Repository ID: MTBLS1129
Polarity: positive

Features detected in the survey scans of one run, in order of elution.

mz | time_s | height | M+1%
271.114 | 193 | 5.0e3 | -
854.808 | 193 | 4.2e3 | -
588.714 | 193 | 4.2e3 | -
735.647 | 193 | 3.6e3 | -
588.922 | 193 | 3.0e3 | -
588.524 | 194 | 5.0e3 | -
273.951 | 194 | 4.8e3 | -
758.565 | 194 | 3.5e3 | -
595.803 | 194 | 3.3e3 | -
126.991 | 194 | 4.4e3 | -
560.969 | 194 | 3.4e3 | -
791.165 | 194 | 3.0e3 | 145
843.399 | 194 | 6.5e3 | -
843.606 | 194 | 6.1e3 | -
709.870 | 194 | 5.7e3 | 52
791.424 | 194 | 4.6e3 | 53
265.223 | 194 | 4.1e3 | -
709.621 | 194 | 3.2e3 | -
692.109 | 194 | 3.2e3 | 79
633.741 | 194 | 3.1e3 | -
691.858 | 194 | 3.1e3 | 100
257.975 | 195 | 4.6e3 | -
633.333 | 195 | 4.5e3 | -
218.974 | 195 | 4.4e3 | -
641.373 | 195 | 3.1e3 | 58
645.594 | 195 | 1.6e4 | -
645.344 | 195 | 1.1e4 | 112
860.117 | 195 | 6.4e3 | 108
655.330 | 195 | 5.3e3 | -
545.558 | 195 | 4.4e3 | -
654.832 | 195 | 4.0e3 | -
545.302 | 195 | 3.7e3 | 83
524.068 | 195 | 3.4e3 | -
524.470 | 195 | 3.0e3 | -
802.077 | 195 | 3.0e3 | 120
696.356 | 195 | 8.2e3 | -
626.838 | 195 | 7.9e3 | -
646.093 | 195 | 6.1e3 | -
655.081 | 195 | 5.3e3 | 52
627.086 | 195 | 5.0e3 | -
817.600 | 195 | 4.2e3 | -
817.805 | 195 | 3.3e3 | -
726.730 | 195 | 3.0e3 | -
695.761 | 196 | 2.3e4 | 9
696.161 | 196 | 1.6e4 | -
579.968 | 196 | 1.3e4 | 77
695.556 | 196 | 1.3e4 | 44
580.134 | 196 | 1.1e4 | -
869.442 | 196 | 6.3e3 | -
579.798 | 196 | 6.3e3 | 25
703.345 | 196 | 3.4e3 | -
869.695 | 196 | 5.9e3 | -
580.470 | 196 | 4.8e3 | -
900.832 | 196 | 4.5e3 | -
703.573 | 196 | 3.9e3 | -
900.630 | 196 | 3.8e3 | -
901.231 | 196 | 3.7e3 | -
932.452 | 196 | 3.2e3 | -
203.064 | 196 | 1.3e4 | 16
901.025 | 196 | 4.8e3 | -
578.283 | 196 | 3.3e3 | -
104.008 | 196 | 3.1e3 | -
932.054 | 196 | 3.0e3 | -
255.942 | 196 | 1.1e4 | -
391.183 | 196 | 1.1e4 | 60
586.272 | 196 | 6.0e3 | 68
255.945 | 197 | 1.2e4 | -
231.904 | 197 | 6.0e3 | -
631.094 | 197 | 6.7e3 | 98
149.044 | 197 | 4.3e3 | -
631.339 | 197 | 1.0e4 | -
841.444 | 197 | 4.1e3 | -
256.168 | 197 | 3.7e3 | -
640.829 | 197 | 3.1e3 | 53
841.778 | 197 | 3.1e3 | -
631.839 | 198 | 3.4e3 | -
315.077 | 198 | 4.8e3 | -
406.653 | 198 | 1.2e4 | -
700.855 | 198 | 5.1e3 | -
557.301 | 198 | 4.9e3 | -
736.379 | 198 | 4.0e3 | 65
744.591 | 199 | 4.4e3 | -
285.131 | 199 | 2.1e4 | 12
752.398 | 199 | 4.9e3 | 51
714.056 | 199 | 4.6e3 | -
870.019 | 199 | 3.5e3 | -
797.769 | 199 | 3.4e3 | -
797.978 | 199 | 3.3e3 | -
909.936 | 199 | 3.0e3 | -
940.291 | 200 | 1.5e4 | -
987.724 | 200 | 1.3e4 | -
987.972 | 200 | 1.2e4 | -
987.471 | 200 | 1.1e4 | 85
651.362 | 200 | 9.0e3 | -
771.159 | 200 | 7.2e3 | -
712.082 | 200 | 7.1e3 | -
988.224 | 200 | 7.0e3 | -
944.066 | 200 | 6.2e3 | -
604.557 | 200 | 4.7e3 | -
819.151 | 200 | 3.9e3 | -
852.063 | 200 | 3.4e3 | -
752.145 | 200 | 3.2e3 | 101
651.209 | 200 | 1.8e4 | -
846.468 | 200 | 1.4e4 | -
705.646 | 200 | 1.1e4 | -
849.863 | 200 | 8.7e3 | -
772.875 | 200 | 8.0e3 | -
944.176 | 200 | 6.9e3 | -
850.064 | 200 | 6.4e3 | -
247.086 | 200 | 5.8e3 | -
944.290 | 200 | 5.4e3 | -
848.263 | 200 | 5.4e3 | -
713.944 | 200 | 5.4e3 | -
708.301 | 200 | 4.8e3 | -
857.466 | 200 | 4.7e3 | -
848.463 | 200 | 4.6e3 | -
361.139 | 200 | 4.5e3 | -
713.837 | 200 | 3.9e3 | 97
848.572 | 200 | 3.6e3 | -
942.174 | 200 | 3.5e3 | 112
942.282 | 200 | 3.5e3 | -
707.230 | 200 | 3.0e3 | -
846.574 | 200 | 7.4e3 | -
848.165 | 200 | 6.8e3 | -
769.794 | 200 | 6.8e3 | -
604.620 | 200 | 5.6e3 | -
664.748 | 200 | 5.1e3 | -
763.048 | 200 | 4.4e3 | -
689.354 | 200 | 3.3e3 | -
714.282 | 200 | 3.2e3 | -
713.725 | 200 | 3.0e3 | -
952.518 | 200 | 3.0e3 | -
715.509 | 201 | 4.1e3 | -
850.265 | 201 | 3.3e3 | -
858.210 | 201 | 3.1e3 | -
603.620 | 201 | 3.0e3 | -
940.302 | 201 | 1.2e4 | -
279.092 | 201 | 8.7e3 | -
715.677 | 201 | 3.9e3 | -
759.565 | 201 | 3.2e3 | -
858.615 | 201 | 3.2e3 | -
779.615 | 201 | 5.1e3 | -
983.843 | 201 | 3.0e3 | -
747.624 | 201 | 2.9e3 | -
536.279 | 201 | 1.9e4 | 59
738.137 | 201 | 8.3e3 | 50
848.365 | 201 | 3.9e3 | -
940.405 | 202 | 9.0e3 | -
737.889 | 202 | 5.0e3 | 129
563.762 | 202 | 3.5e3 | 71
996.493 | 202 | 3.2e3 | -
944.398 | 202 | 5.2e3 | -
940.515 | 202 | 5.1e3 | -
481.686 | 202 | 3.6e3 | -
257.138 | 202 | 3.2e3 | -
942.389 | 202 | 1.8e4 | 74
641.253 | 202 | 1.0e4 | 98
481.439 | 202 | 4.4e3 | -
628.592 | 202 | 4.3e3 | 93
653.892 | 202 | 3.3e3 | 81
697.337 | 203 | 6.0e3 | 107
324.175 | 203 | 3.2e3 | -
566.563 | 203 | 5.0e3 | 44
999.055 | 203 | 4.9e3 | -
341.132 | 203 | 4.1e3 | -
922.504 | 203 | 1.2e4 | -
755.416 | 203 | 4.3e3 | -
566.315 | 203 | 4.1e3 | -
922.949 | 203 | 4.1e3 | -
830.353 | 204 | 1.9e4 | -
922.618 | 204 | 1.2e4 | -
922.394 | 204 | 1.0e4 | 91
922.840 | 204 | 8.0e3 | -
655.955 | 204 | 3.9e3 | -
672.404 | 204 | 3.7e3 | -
872.907 | 204 | 3.4e3 | -
674.887 | 204 | 3.3e3 | -
755.052 | 204 | 1.4e4 | -
755.241 | 204 | 8.4e3 | -
991.186 | 204 | 4.1e3 | -
830.555 | 204 | 1.4e4 | -
268.087 | 204 | 3.5e3 | -
625.930 | 205 | 4.3e3 | -
692.299 | 205 | 4.6e3 | -
839.452 | 205 | 4.0e3 | -
203.063 | 205 | 1.6e4 | 15
272.933 | 205 | 7.5e3 | -
805.192 | 206 | 4.9e3 | -
695.456 | 206 | 3.4e3 | -
805.586 | 206 | 5.8e3 | -
640.508 | 207 | 4.1e3 | -
640.710 | 207 | 3.8e3 | -
218.151 | 207 | 4.9e3 | -
640.312 | 207 | 3.1e3 | -
640.918 | 207 | 2.9e3 | -
256.954 | 207 | 2.9e3 | -
272.936 | 207 | 7.7e3 | -
218.974 | 207 | 3.9e3 | -
255.010 | 208 | 3.6e3 | -
775.426 | 208 | 1.3e4 | -
834.993 | 208 | 1.1e4 | -
775.720 | 208 | 5.5e3 | -
775.573 | 209 | 1.2e4 | -
304.248 | 209 | 1.0e4 | -
231.907 | 209 | 5.7e3 | -
724.067 | 209 | 4.4e3 | -
229.139 | 209 | 6.7e3 | -
904.493 | 209 | 6.2e3 | -
177.954 | 209 | 5.3e3 | -
904.743 | 209 | 3.5e3 | -
721.296 | 209 | 3.2e3 | -
262.073 | 209 | 5.9e3 | -
284.054 | 209 | 5.0e3 | -
759.568 | 209 | 4.0e3 | -
331.209 | 210 | 1.1e4 | -
239.966 | 211 | 7.1e3 | -
98.984 | 211 | 4.9e3 | -
183.078 | 211 | 3.0e3 | -
316.055 | 211 | 1.7e4 | -
318.877 | 211 | 1.2e4 | -
188.918 | 211 | 1.2e4 | -
231.907 | 211 | 8.9e3 | -
273.955 | 211 | 8.6e3 | -
81.521 | 211 | 1.2e4 | -
255.942 | 211 | 1.2e4 | -
126.991 | 211 | 4.3e3 | -
780.547 | 211 | 3.3e3 | -
690.043 | 212 | 4.8e3 | 79
151.034 | 212 | 4.4e3 | -
689.882 | 212 | 4.3e3 | 96
827.851 | 212 | 4.1e3 | -
298.039 | 212 | 4.0e3 | -
828.053 | 212 | 4.0e3 | -
827.648 | 212 | 3.0e3 | -
725.553 | 212 | 3.4e3 | -
724.699 | 213 | 4.6e3 | 105
543.773 | 213 | 4.8e3 | 83
719.709 | 213 | 3.1e3 | 104
848.209 | 213 | 1.2e4 | -
847.960 | 213 | 9.5e3 | 71
544.028 | 213 | 4.8e3 | -
679.366 | 213 | 2.9e3 | -
678.575 | 214 | 1.4e4 | -
678.774 | 214 | 1.4e4 | -
678.976 | 214 | 9.1e3 | -
678.374 | 214 | 8.7e3 | -
847.709 | 214 | 5.5e3 | 73
679.174 | 214 | 4.7e3 | -
686.364 | 214 | 4.2e3 | -
686.160 | 214 | 4.0e3 | -
486.481 | 214 | 3.9e3 | -
919.906 | 214 | 3.7e3 | -
486.233 | 214 | 3.2e3 | -
648.762 | 214 | 8.1e3 | 62
647.974 | 214 | 4.3e3 | 76
704.575 | 214 | 3.9e3 | -
629.793 | 214 | 3.6e3 | 64
784.586 | 214 | 3.4e3 | -
920.146 | 214 | 3.3e3 | -
279.092 | 214 | 8.6e3 | -
725.564 | 214 | 4.4e3 | -
273.951 | 214 | 4.3e3 | -
761.598 | 215 | 3.7e3 | -
115.960 | 215 | 3.2e3 | -
695.880 | 216 | 7.9e3 | 67
476.907 | 216 | 5.6e3 | 66
825.438 | 216 | 3.7e3 | -
706.874 | 216 | 3.7e3 | -
698.588 | 216 | 3.1e3 | -
809.398 | 216 | 2.0e4 | 122
894.647 | 216 | 1.1e4 | 75
493.830 | 216 | 6.0e3 | -
904.134 | 216 | 4.6e3 | 90
723.729 | 216 | 4.2e3 | -
822.714 | 216 | 4.2e3 | -
904.376 | 216 | 4.0e3 | -
885.668 | 216 | 3.6e3 | -
589.539 | 216 | 3.2e3 | -
786.055 | 216 | 3.0e3 | -
617.039 | 217 | 1.2e4 | 45
894.903 | 217 | 1.1e4 | -
616.787 | 217 | 9.4e3 | 94
703.573 | 217 | 8.7e3 | -
822.046 | 217 | 4.7e3 | -
494.038 | 217 | 4.6e3 | -
493.632 | 217 | 4.4e3 | -
494.232 | 217 | 3.2e3 | -
817.054 | 217 | 3.2e3 | 82
890.657 | 217 | 3.0e3 | -
149.058 | 217 | 1.6e4 | -
895.407 | 217 | 5.2e3 | -
295.050 | 217 | 5.0e3 | -
782.555 | 217 | 3.9e3 | -
255.942 | 217 | 1.0e4 | -
199.129 | 217 | 6.3e3 | -
656.060 | 218 | 2.2e4 | -
525.250 | 218 | 1.4e4 | -
524.855 | 218 | 1.1e4 | -
665.547 | 218 | 4.7e3 | -
868.754 | 218 | 4.6e3 | 135
517.461 | 218 | 3.9e3 | -
665.793 | 218 | 3.7e3 | -
522.057 | 218 | 3.3e3 | -
532.637 | 218 | 3.0e3 | -
525.051 | 218 | 1.6e4 | -
655.809 | 218 | 1.4e4 | 118
656.561 | 218 | 8.1e3 | -
525.455 | 218 | 7.6e3 | -
874.069 | 218 | 6.1e3 | 163
312.152 | 218 | 4.9e3 | -
652.065 | 218 | 4.0e3 | -
652.319 | 218 | 3.9e3 | -
61.008 | 219 | 4.1e3 | -
229.142 | 219 | 3.0e3 | -
272.933 | 219 | 7.6e3 | -
234.203 | 219 | 5.6e3 | -
257.975 | 219 | 4.1e3 | -
673.578 | 219 | 4.3e3 | -
673.331 | 219 | 3.5e3 | 80
56.966 | 219 | 3.4e3 | -
278.027 | 219 | 3.0e3 | -
177.951 | 219 | 5.3e3 | -
236.999 | 219 | 5.2e3 | -
298.042 | 219 | 3.6e3 | -
371.265 | 220 | 6.2e3 | 43
199.188 | 220 | 4.4e3 | -
273.951 | 220 | 3.7e3 | -
273.955 | 220 | 3.5e3 | -
696.699 | 221 | 5.5e3 | 119
737.403 | 221 | 4.9e3 | -
218.151 | 221 | 4.9e3 | -
718.686 | 221 | 4.7e3 | 122
884.674 | 221 | 4.4e3 | -
737.235 | 221 | 4.3e3 | 114
884.875 | 221 | 4.2e3 | -
532.514 | 221 | 3.5e3 | -
885.076 | 221 | 3.3e3 | -
782.566 | 221 | 4.8e3 | -
784.582 | 221 | 4.5e3 | -
185.114 | 221 | 4.4e3 | -
884.687 | 221 | 4.3e3 | -
709.350 | 221 | 3.8e3 | 103
884.472 | 221 | 3.3e3 | -
532.267 | 221 | 3.0e3 | -
282.903 | 221 | 3.0e3 | -
115.959 | 222 | 2.9e3 | -
903.921 | 223 | 3.9e3 | -
273.951 | 223 | 3.5e3 | -
913.649 | 223 | 3.5e3 | -
725.550 | 224 | 3.9e3 | -
716.353 | 224 | 1.4e4 | 112
547.008 | 224 | 4.8e3 | -
729.338 | 224 | 4.0e3 | -
218.151 | 225 | 4.0e3 | -
740.707 | 225 | 4.0e3 | -
782.556 | 225 | 6.5e3 | -
740.367 | 225 | 6.2e3 | -
398.762 | 225 | 6.1e3 | -
158.961 | 226 | 6.7e3 | -
784.583 | 226 | 5.2e3 | 68
124.087 | 226 | 5.0e3 | -
761.743 | 226 | 1.4e4 | 139
768.400 | 226 | 4.6e3 | -
761.750 | 226 | 1.7e4 | 120
914.296 | 226 | 1.6e4 | -
913.895 | 226 | 1.3e4 | 26
231.907 | 226 | 6.1e3 | -
913.690 | 226 | 5.4e3 | -
273.955 | 226 | 3.2e3 | -
914.087 | 227 | 1.8e4 | -
914.492 | 227 | 1.2e4 | -
761.585 | 227 | 1.0e4 | 189
914.692 | 227 | 5.8e3 | -
768.238 | 227 | 5.3e3 | 87
766.699 | 227 | 5.2e3 | 133
257.979 | 227 | 3.4e3 | -
401.117 | 228 | 4.2e3 | -
665.137 | 228 | 4.1e3 | -
665.343 | 228 | 3.1e3 | -
273.951 | 228 | 3.4e3 | -
819.059 | 228 | 1.0e4 | -
819.398 | 228 | 7.2e3 | -
440.260 | 229 | 3.8e3 | -
204.174 | 229 | 5.0e3 | -
256.954 | 229 | 3.1e3 | -
363.216 | 230 | 4.8e3 | -
676.803 | 230 | 4.6e3 | -
657.822 | 230 | 3.1e3 | -
725.548 | 230 | 3.1e3 | -
315.176 | 230 | 3.7e3 | -
808.571 | 230 | 4.0e3 | 68
398.760 | 231 | 6.6e3 | 51
785.385 | 231 | 5.2e3 | 111
787.613 | 231 | 4.8e3 | -
478.327 | 231 | 4.1e3 | -
389.252 | 231 | 3.7e3 | -
785.041 | 231 | 5.3e3 | -
788.620 | 233 | 3.3e3 | -
758.567 | 234 | 2.1e4 | -
810.589 | 234 | 3.3e3 | -
